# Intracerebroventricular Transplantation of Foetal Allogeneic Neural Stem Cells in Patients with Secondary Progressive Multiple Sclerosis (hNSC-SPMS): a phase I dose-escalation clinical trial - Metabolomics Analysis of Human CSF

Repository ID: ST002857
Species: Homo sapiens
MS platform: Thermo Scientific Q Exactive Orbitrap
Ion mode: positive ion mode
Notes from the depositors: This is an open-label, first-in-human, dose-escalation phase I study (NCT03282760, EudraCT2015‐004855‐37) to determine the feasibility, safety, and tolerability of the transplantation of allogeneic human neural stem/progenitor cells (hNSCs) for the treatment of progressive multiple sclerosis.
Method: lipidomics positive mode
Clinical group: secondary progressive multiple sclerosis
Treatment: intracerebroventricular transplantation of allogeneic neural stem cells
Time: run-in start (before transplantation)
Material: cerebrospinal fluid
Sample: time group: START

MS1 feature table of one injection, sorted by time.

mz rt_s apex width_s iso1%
228.021 45 2.8e5 8 -
223.063 46 2.5e7 8 -
297.082 46 9.7e6 8 -
299.061 46 6.3e6 8 -
224.062 46 3.1e6 8 9
225.060 46 2.5e6 8 3
315.093 46 2.4e6 8 -
281.051 46 2.1e6 8 -
298.082 46 1.9e6 8 -
341.108 46 1.9e6 8 21
248.059 46 1.7e6 8 -
283.121 46 1.6e6 8 -
299.079 46 1.3e6 8 12
332.119 46 1.2e6 8 -
322.077 46 1.1e6 8 19
264.090 46 9.3e5 8 -
301.058 46 8.4e5 8 -
285.100 46 7.7e5 8 -
287.079 46 5.1e5 8 -
316.092 46 4.8e5 5 -
269.069 46 4.7e5 8 -
207.032 46 4.6e5 6 -
359.056 46 4.3e5 5 25
282.050 46 3.6e5 6 -
283.030 46 3.3e5 8 -
317.089 46 3.2e5 6 16
289.059 46 2.8e5 8 -
473.264 48 1.8e7 9 29
415.211 48 1.0e7 6 27
453.167 48 6.7e6 8 27
437.193 48 4.7e6 8 25
432.238 48 1.6e6 6 28
165.051 48 8.2e5 79 12
867.370 48 7.6e5 5 50
460.269 48 5.0e5 8 26
502.316 48 3.7e5 6 32
851.397 48 3.6e5 6 50
281.138 48 3.5e5 8 19
225.108 51 4.2e5 63 12
181.028 65 3.2e5 76 -
339.071 70 1.0e6 17 -
225.043 72 1.7e7 7 -
224.062 72 9.5e6 7 8
227.022 72 6.4e6 7 -
427.067 72 6.1e6 7 29
248.059 72 5.4e6 7 -
250.038 72 3.9e6 6 -
264.090 72 2.3e6 7 -
226.042 72 2.3e6 7 7
315.093 72 2.3e6 10 -
252.017 72 2.2e6 6 -
283.030 72 1.9e6 7 -
227.039 72 1.7e6 7 -
332.119 72 1.0e6 10 -
324.074 72 1.0e6 6 20
228.021 72 8.4e5 7 9
289.059 72 8.3e5 7 -
271.048 72 7.8e5 7 -
249.058 72 6.2e5 7 9
229.019 72 6.0e5 7 -
251.037 72 5.7e5 6 -
250.055 72 5.2e5 6 -
230.001 72 5.0e5 6 8
210.991 72 4.6e5 6 -
316.092 72 4.4e5 9 -
317.089 72 3.8e5 7 10
415.087 72 3.8e5 5 -
230.998 72 3.8e5 6 -
230.981 72 3.6e5 7 -
397.083 72 3.1e5 6 29
267.034 72 3.0e5 6 -
223.063 73 7.0e7 7 1
297.082 73 6.2e7 7 22
389.111 73 3.8e7 6 32
299.061 73 3.7e7 7 -
371.101 73 3.3e7 7 31
411.093 73 3.0e7 7 32
281.051 73 1.9e7 6 -
341.108 73 1.2e7 7 21
355.069 73 1.0e7 6 24
209.102 73 8.2e6 7 6
322.077 73 7.3e6 6 -
300.061 73 7.2e6 7 -
301.058 73 4.9e6 7 -
149.045 73 4.9e6 5 4
283.121 73 4.2e6 9 -
167.055 73 4.1e6 6 5
229.001 73 3.5e6 7 -
282.050 73 3.5e6 6 8
211.081 73 3.3e6 7 6
190.071 73 3.2e6 6 6
151.024 73 2.9e6 6 3
191.092 73 2.5e6 5 7
283.047 73 2.4e6 6 -
285.100 73 2.1e6 7 -
169.035 73 2.0e6 6 -
192.050 73 1.9e6 6 5
207.032 73 1.8e6 7 -
406.138 73 1.5e6 5 31
287.079 73 1.4e6 7 -
323.077 73 1.2e6 7 -
251.149 73 1.2e6 7 6
269.069 73 1.2e6 7 -
267.090 73 9.6e5 7 -
434.169 73 8.9e5 6 29
338.109 73 8.6e5 7 21
193.071 73 7.9e5 5 -
210.102 73 7.6e5 6 -
302.057 73 6.1e5 7 14
359.119 73 5.4e5 7 25
150.044 73 5.0e5 5 -
174.040 73 4.7e5 5 -
433.075 73 4.6e5 6 34
285.117 73 4.6e5 7 -
268.978 73 4.5e5 6 -
393.105 73 4.5e5 5 15
284.121 73 4.4e5 9 14
471.102 73 4.4e5 5 -
168.055 73 4.3e5 5 -
266.069 73 4.3e5 7 -
285.010 73 4.2e5 7 -
171.014 73 4.0e5 5 -
375.094 73 4.0e5 7 21
213.061 73 3.8e5 5 -
420.153 73 3.7e5 6 33
357.139 73 3.6e5 7 29
284.029 73 3.5e5 6 -
252.035 73 3.3e5 7 -
179.877 73 3.3e5 7 -
153.003 73 3.3e5 5 -
266.998 73 3.2e5 6 -
152.024 73 3.0e5 5 -
373.081 73 2.9e5 7 -
331.105 73 2.8e5 10 -
408.117 74 1.2e6 5 -
391.091 74 1.1e6 7 -
359.028 74 4.1e5 6 -
435.055 74 3.6e5 6 22
355.284 75 1.1e6 11 25
395.276 75 7.0e5 7 20
184.082 79 1.7e6 108 4
325.235 89 6.1e5 5 -
405.107 89 3.3e5 4 -
371.101 93 1.1e8 9 34
463.130 93 9.4e7 6 42
445.120 93 5.8e7 6 40
355.069 93 2.5e7 10 27
485.112 93 2.4e7 6 36
480.157 93 2.1e7 6 41
429.088 93 8.2e6 6 30
501.086 93 5.1e6 6 39
207.031 93 2.8e6 9 4
241.074 93 2.7e6 6 -
521.183 93 2.4e6 6 40
467.124 93 2.1e6 5 23
264.090 93 2.1e6 10 -
508.188 93 1.7e6 6 46
338.109 93 1.2e6 9 24
375.094 93 1.1e6 9 22
449.113 93 1.1e6 5 23
150.044 93 8.6e5 9 -
462.146 93 7.5e5 5 -
494.172 93 6.9e5 6 52
357.140 93 6.9e5 7 19
489.106 93 6.8e5 5 -
266.998 93 5.9e5 10 -
507.095 93 5.6e5 5 42
284.121 93 5.6e5 11 12
284.029 93 4.7e5 9 13
147.066 93 4.2e5 7 -
242.073 93 3.5e5 4 -
489.145 93 3.3e5 6 -
297.082 94 9.8e7 9 20
223.063 94 8.5e7 9 2
299.061 94 4.5e7 10 -
281.051 94 2.8e7 9 -
341.108 94 1.6e7 11 21
209.102 94 1.3e7 10 6
224.062 94 1.1e7 9 8
149.045 94 8.6e6 9 4
322.077 94 8.6e6 10 -
300.061 94 8.6e6 10 -
167.055 94 7.4e6 9 4
301.058 94 5.8e6 10 -
191.092 94 5.0e6 9 7
283.121 94 5.0e6 11 -
282.050 94 4.4e6 10 8
190.071 94 4.3e6 9 7
283.047 94 3.6e6 9 -
283.030 94 2.3e6 9 -
251.149 94 2.3e6 11 7
323.077 94 1.8e6 9 -
252.017 94 1.6e6 10 -
210.102 94 1.2e6 11 10
302.057 94 7.7e5 9 -
168.055 94 7.5e5 9 -
359.119 94 6.7e5 11 19
268.978 94 6.1e5 10 -
285.009 94 5.7e5 10 -
192.091 94 5.7e5 7 -
